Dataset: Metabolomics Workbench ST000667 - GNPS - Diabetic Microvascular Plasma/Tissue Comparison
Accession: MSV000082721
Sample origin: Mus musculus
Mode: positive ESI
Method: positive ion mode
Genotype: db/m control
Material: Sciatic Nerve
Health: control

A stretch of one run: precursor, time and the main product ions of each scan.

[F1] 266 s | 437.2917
(377.2734 100) | (256.9642 21) | (395.2788 18) | (437.2902 5) | (274.9755 4) |
(59.0637 4)

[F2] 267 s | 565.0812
(371.0542 100) | (195.0352 31) | (329.0076 13) | (310.9989 7) | (423.3780 4) |
(116.9705 4) | (294.9995 3) | (268.9489 3)

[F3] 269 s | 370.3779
(59.0633 100) | (312.3237 37) | (353.3469 27) | (353.3306 18) | (370.3755 17) |
(59.0841 10) | (137.1291 8) | (353.3018 3) | (335.2840 3) | (335.3253 3)

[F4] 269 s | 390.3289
(195.0339 100) | (196.0378 94) | (372.0586 61) | (116.9684 51) | (329.9638 22) |
(373.3119 12) | (117.9709 10) | (360.3179 9) | (134.9824 6) | (355.2809 6) |
(329.9521 4) | (264.0141 3)

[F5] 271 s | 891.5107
(503.4539 100) | (697.4897 29) | (554.3488 16) | (217.0182 10) | (891.5211 5) |
(430.3669 3)

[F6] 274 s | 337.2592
(216.9472 100) | (279.0874 91) | (201.0470 38) | (277.0323 27) | (143.1155 19) |
(59.0641 4)

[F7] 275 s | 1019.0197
(344.3485 100) | (681.6815 80) | (1019.0173 19) | (338.3396 5) | (343.3478 5)

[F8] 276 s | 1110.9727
(773.6425 100) | (436.3092 80) | (1110.9757 44) | (454.3206 3)

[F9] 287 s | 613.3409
(195.0361 100) | (613.3421 18) | (116.9678 10) | (448.9931 6) | (488.0684 3)

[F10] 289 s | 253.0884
(195.0365 100) | (116.9688 70) | (59.0635 35) | (253.0912 8) | (134.9797 6)

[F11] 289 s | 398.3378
(398.3429 100) | (338.3459 11) | (381.3716 11) | (381.3336 9) | (59.0623 5) |
(123.1239 5) | (381.2799 5) | (361.8037 4) | (123.1146 4) | (81.0722 4) |
(163.1506 3) | (310.3152 2) | (381.2358 2) | (361.7924 1) | (296.0457 1)

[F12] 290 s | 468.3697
(410.3235 100) | (283.1754 21) | (133.0865 15) | (59.0627 14) | (451.3627 14) |
(205.1175 12) | (151.0772 12) | (89.0625 10) | (191.1023 9) | (410.3012 9)

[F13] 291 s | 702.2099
(702.2114 100) | (355.0701 72) | (371.1018 58) | (429.0875 45) | (445.1189 42) |
(341.0179 31) | (281.0521 17) | (223.0629 14) | (667.1733 13) | (297.0844 10) |
(266.9994 9) | (299.0613 5) | (519.1404 5) | (359.0277 4) | (315.0940 3) |
(285.0090 3) | (149.0440 3) | (503.0985 2)

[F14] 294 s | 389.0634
(195.0363 100) | (116.9681 30) | (371.0538 22) | (389.0641 7) | (134.9767 5)

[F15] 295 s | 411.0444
(217.0169 100) | (322.3133 11) | (228.9044 7) | (292.9965 4) | (217.0449 3)

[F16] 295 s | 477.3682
(477.3653 100) | (59.0636 96) | (460.3634 3)

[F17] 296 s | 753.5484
(517.4705 100) | (237.0801 16) | (753.5481 14) | (517.5037 9) | (184.0721 8) |
(195.0372 6) | (649.3338 5) | (500.4333 5) | (444.4001 4) | (559.4821 4) |
(227.1962 3)

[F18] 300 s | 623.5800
(623.5790 100) | (371.0521 31) | (286.2502 23) | (59.0625 20) | (547.5208 12) |
(195.0336 11) | (353.0545 6) | (563.3986 5) | (298.2908 5) | (337.2781 4) |
(563.2697 4) | (519.2496 2)

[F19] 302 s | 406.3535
(406.3523 100) | (123.1176 13) | (389.1157 5) | (223.0651 4) | (81.0711 3) |
(371.3329 2) | (281.0529 2) | (371.1140 2) | (285.9373 1) | (149.0428 1) |
(301.9112 1) | (69.0715 1) | (212.9322 1) | (207.0342 1) | (297.0771 1) |
(369.7993 1) | (85.1012 1)

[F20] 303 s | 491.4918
(491.4904 100) | (418.4045 13) | (474.4704 5) | (59.0630 3) | (123.1171 3) |
(317.3216 2) | (335.3297 1) | (58.0679 1) | (352.3592 1) | (297.0480 1) |
(81.0706 1) | (413.2359 1) | (84.0806 1) | (323.1151 1)

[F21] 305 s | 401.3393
(296.9587 100) | (240.2394 83) | (59.0635 55) | (340.9898 49) | (195.0298 47) |
(340.9435 41) | (289.0699 34) | (281.0442 34) | (259.0576 32) | (238.9931 31) |
(232.9661 31) | (383.3314 26) | (341.0881 25) | (278.9719 22) | (280.9254 19) |
(59.0706 15) | (365.3153 13) | (207.0917 10)

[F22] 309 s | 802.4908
(608.4613 100) | (184.0730 17) | (722.5541 6) | (590.4480 4) | (784.5811 4)

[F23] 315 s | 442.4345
(59.0637 100) | (165.0924 33) | (424.3757 29) | (425.4390 23) | (407.2375 11) |
(384.3096 11) | (70.0279 5)

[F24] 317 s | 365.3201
(365.3196 100) | (157.1026 24) | (159.1154 15) | (195.0370 9) | (159.1266 7) |
(142.0774 6) | (265.2009 5) | (282.9724 3) | (197.1338 2) | (171.1280 2) |
(109.1018 2) | (59.0628 1) | (95.0860 1)

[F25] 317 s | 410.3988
(410.4000 100) | (149.0222 15) | (393.3804 13) | (322.3080 6) | (62.0629 5) |
(393.2299 4) | (336.3325 2) | (69.0691 2) | (167.0277 2) | (279.1631 2) |
(167.0429 2) | (393.3226 2) | (195.0311 1) | (113.1303 1) | (375.2564 1) |
(339.3468 1) | (322.3237 1) | (72.0830 1)

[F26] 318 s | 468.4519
(59.0622 100) | (283.1741 68) | (323.3063 27) | (141.0929 27) | (133.0861 26) |
(239.1460 23) | (59.0736 23) | (451.3713 16) | (180.1822 14) | (283.1564 9) |
(89.0631 5)

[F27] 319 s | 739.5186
(545.5021 100) | (739.5178 52) | (680.4416 12) | (540.4732 7) | (503.2890 6) |
(444.2062 4) | (472.4049 3)

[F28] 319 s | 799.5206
(799.5256 100) | (411.0444 13) | (217.0179 13) | (605.0663 7) | (650.4368 5) |
(702.5746 3) | (411.0694 3) | (740.4584 2) | (520.4873 2) | (444.2100 2) |
(444.2322 2) | (522.5193 2) | (519.4775 2) | (503.2962 2) | (680.4521 1) |
(540.5397 1) | (503.2804 1) | (104.1105 1)

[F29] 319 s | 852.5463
(575.4999 100) | (852.5555 72) | (835.5189 16) | (765.4278 8) | (184.0715 6) |
(834.6223 4)

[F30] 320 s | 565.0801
(371.0526 100) | (195.0346 27) | (329.0096 18) | (310.9990 9) | (565.0808 9) |
(116.9690 4) | (268.9403 3)

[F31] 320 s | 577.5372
(519.4877 100) | (577.5299 25) | (446.3991 10) | (195.0390 5) | (123.1178 4) |
(559.3765 4)

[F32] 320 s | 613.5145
(519.4893 100) | (282.0514 41) | (281.0533 36) | (355.0685 34) | (356.0680 34) |
(298.0841 30) | (223.0617 15) | (553.4450 14) | (596.1535 14) | (297.0760 12) |
(596.1260 11) | (374.0852 9) | (446.3943 9) | (300.0577 8) | (195.0331 8) |
(372.1018 5) | (208.0330 5) | (224.0691 5)

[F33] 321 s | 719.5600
(719.5678 100) | (184.0721 23) | (521.5071 5) | (519.4995 4) | (604.5544 3) |
(702.5223 2) | (519.4705 1)

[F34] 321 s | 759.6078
(701.5544 100) | (184.0726 30) | (519.4866 22) | (574.4874 11) | (371.0558 9) |
(565.3903 7) | (531.4846 7) | (701.6180 5) | (532.4861 3) | (699.5452 3)

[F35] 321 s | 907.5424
(519.4837 100) | (713.5161 38) | (389.0625 9) | (195.0354 7) | (371.0503 6)

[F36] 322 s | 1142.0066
(519.4871 100) | (802.4963 10) | (1142.0112 7) | (1079.8602 3)

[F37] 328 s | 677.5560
(677.5514 100) | (184.0729 43) | (617.1906 4)

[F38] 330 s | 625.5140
(625.5174 100) | (531.4858 14) | (339.2857 11) | (237.0826 8) | (431.1099 6) |
(607.4879 3) | (195.0351 2) | (393.2947 1) | (269.2223 1) | (608.3917 1) |
(608.4683 1) | (431.0973 1) | (184.0745 1) | (105.0687 1) | (607.5026 1) |
(104.1127 1) | (458.4159 1) | (186.0777 1)

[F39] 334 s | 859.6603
(859.6581 100) | (184.0732 14) | (533.5010 6) | (623.4984 6) | (674.5122 4) |
(665.5312 3) | (531.4814 3) | (712.4361 3) | (727.5554 2) | (652.5365 2) |
(777.5190 2) | (625.5367 2) | (799.4609 2) | (772.4960 2) | (753.4956 2) |
(841.6319 1) | (413.2688 1) | (674.5500 1)

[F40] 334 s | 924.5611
(730.5338 100) | (924.5652 29) | (184.0726 12)

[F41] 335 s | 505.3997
(505.4002 100) | (59.0633 96) | (432.3847 7)

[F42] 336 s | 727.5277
(533.5002 100) | (532.4869 6) | (460.4114 5)

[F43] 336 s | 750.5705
(692.5210 100) | (330.2808 34) | (184.0733 24) | (692.5638 4) | (533.5027 3)

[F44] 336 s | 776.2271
(776.2269 100) | (355.0690 40) | (371.1013 37) | (445.1194 21) | (429.0894 19) |
(741.1920 14) | (281.0515 13) | (341.0179 13) | (503.1042 12) | (297.0838 6) |
(223.0643 5) | (266.9979 4) | (519.1360 4) | (359.0314 3) | (299.0600 3) |
(415.0375 2) | (730.5248 2) | (285.0049 2)

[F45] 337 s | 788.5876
(730.5335 100) | (603.5231 54) | (184.0728 15) | (602.5195 11) | (601.5165 7) |
(599.5039 3)

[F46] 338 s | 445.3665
(445.3640 100) | (307.3016 17) | (139.0735 15) | (428.3963 12) | (297.0058 8) |
(195.0441 7) | (193.0800 7) | (387.0989 6) | (289.2820 6) | (140.1136 4) |
(109.1035 3) | (179.0655 2) | (139.1138 2) | (121.0639 2)

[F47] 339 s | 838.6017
(780.5479 100) | (653.5359 19) | (184.0732 14) | (561.5155 5) | (652.5381 5)

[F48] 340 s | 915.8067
(915.8083 100) | (857.5853 88) | (857.5588 43) | (721.5481 35) | (184.0731 19) |
(638.5091 19) | (852.4438 17) | (856.5944 14) | (855.5093 11) | (856.5753 9) |
(638.5414 7) | (533.4902 7) | (59.0642 7) | (802.5045 7) | (720.5192 6) |
(699.5306 6) | (898.5334 6) | (898.5759 6)

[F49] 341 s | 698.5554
(680.5380 100) | (698.5516 62) | (262.2522 45) | (518.4890 42) | (500.4774 10) |
(264.2682 8) | (536.4872 8) | (280.2601 5) | (488.4867 5) | (500.4942 3)

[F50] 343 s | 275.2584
(154.9787 100) | (217.0183 96) | (257.2468 67) | (113.9498 51) | (131.9606 21) |
(214.9520 16) | (214.9700 16) | (174.0119 14) | (256.9645 12) | (113.9586 8) |
(59.0615 6) | (98.9731 5)

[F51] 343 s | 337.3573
(279.0929 100) | (337.3557 91) | (216.9498 48) | (277.0232 29) | (201.0474 28) |
(59.0615 19) | (295.0378 17) | (320.2950 9) | (256.9667 8) | (98.9777 5) |
(302.2827 4) | (217.0345 4) | (157.0136 3)

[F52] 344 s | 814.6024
(756.5494 100) | (814.5977 19) | (184.0732 11)

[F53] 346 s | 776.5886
(718.5321 100) | (184.0737 14) | (591.5233 9)

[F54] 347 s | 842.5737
(842.5681 100) | (710.5939 43) | (808.5535 24) | (728.6003 13) | (784.5602 10) |
(548.5414 8) | (783.5399 5) | (59.0628 4) | (264.2731 4) | (530.5288 3) |
(784.6057 3) | (389.2998 2) | (825.5831 2) | (518.3284 2) | (339.2954 2) |
(626.5129 2) | (824.6344 1) | (184.0714 1)

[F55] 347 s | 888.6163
(611.5377 100) | (830.5674 82) | (871.5648 33) | (888.6082 22) | (184.0731 9)

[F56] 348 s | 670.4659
(653.4351 100) | (670.4650 35) | (105.0715 15) | (533.3797 13) | (472.4279 6) |
(413.3413 4) | (547.3630 4) | (364.2528 3)

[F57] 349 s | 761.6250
(703.5717 100) | (184.0735 30) | (761.6240 13)

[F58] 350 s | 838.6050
(780.5489 100) | (838.5956 20) | (184.0727 13)

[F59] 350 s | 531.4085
(531.4070 100) | (345.2091 26) | (458.3936 20) | (273.1961 16) | (392.3535 15) |
(458.4097 12) | (104.9984 6) | (123.1153 4) | (73.0339 4) | (195.0362 4) |
(73.0286 3) | (58.9987 3) | (169.1914 2) | (337.1678 2) | (123.0097 1) |
(99.1232 1)

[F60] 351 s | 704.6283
(184.0735 100) | (185.0764 37) | (686.5645 9) | (125.0003 6) | (702.3133 5)

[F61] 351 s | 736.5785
(736.5811 100) | (184.0735 20) | (693.4455 7) | (595.4684 6) | (164.0071 2) |
(728.5049 2) | (573.4846 2) | (125.0016 1) | (678.5305 1) | (120.9653 1) |
(285.1919 1)

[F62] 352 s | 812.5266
(812.5248 100) | (671.5017 74) | (627.5309 46) | (385.2700 5) | (535.5049 4) |
(553.5173 4) | (730.5214 3) | (732.5922 2)

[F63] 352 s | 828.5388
(828.5485 100) | (645.4864 17) | (769.4741 15) | (770.5593 2) | (671.4932 1) |
(146.9819 1) | (185.0805 1) | (769.5572 1) | (766.9879 1) | (731.5040 1) |
(770.5925 1)

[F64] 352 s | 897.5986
(703.5720 100) | (184.0730 19) | (897.6035 18)

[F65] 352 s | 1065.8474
(703.5719 100) | (725.5443 53) | (725.5671 31) | (703.6105 20) | (1062.4005 16) |
(1065.8488 13) | (666.4777 13) | (542.4954 12) | (1005.5811 10) | (184.0740 8) |
(706.5262 8) | (542.4839 7) | (725.5908 7) | (666.4886 5) | (274.0895 5) |
(184.0840 4)

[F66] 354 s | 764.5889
(706.5353 100) | (184.0739 19) | (764.5867 15) | (579.5244 4)

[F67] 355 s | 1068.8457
(703.5732 100) | (725.5546 89) | (706.5356 68) | (728.5191 53) | (184.0727 27) |
(666.4847 16) | (707.5439 13) | (669.4384 9) | (704.5718 5) | (729.5226 5) |
(727.5576 5) | (726.5574 5) | (708.5371 4) | (542.4960 4) | (667.4803 3)

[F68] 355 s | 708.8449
(184.0735 100) | (185.0765 52) | (186.0779 26) | (706.2673 7) | (125.0000 5)

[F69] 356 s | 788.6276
(603.5311 100) | (647.5009 25)

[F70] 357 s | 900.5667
(706.5361 100) | (900.5609 24) | (184.0728 12) | (869.3642 8) | (751.2950 4) |
(791.3198 3)

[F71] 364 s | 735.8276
(184.0732 100) | (185.0760 46) | (186.0773 36) | (187.0796 6) | (733.2042 5) |
(124.9994 4)

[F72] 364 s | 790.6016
(605.5394 100) | (732.5510 99) | (604.5369 26) | (603.5327 17) | (184.0731 17) |
(369.3510 10) | (649.5167 6) | (404.3877 3)

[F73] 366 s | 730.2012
(184.0732 100)

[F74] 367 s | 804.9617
(603.5353 100) | (604.5488 18) | (621.4847 17) | (184.0719 16) | (780.5501 14) |
(605.5352 12) | (745.4671 6) | (732.5377 6) | (689.6583 4) | (605.5751 4) |
(265.2496 4) | (339.2804 3)
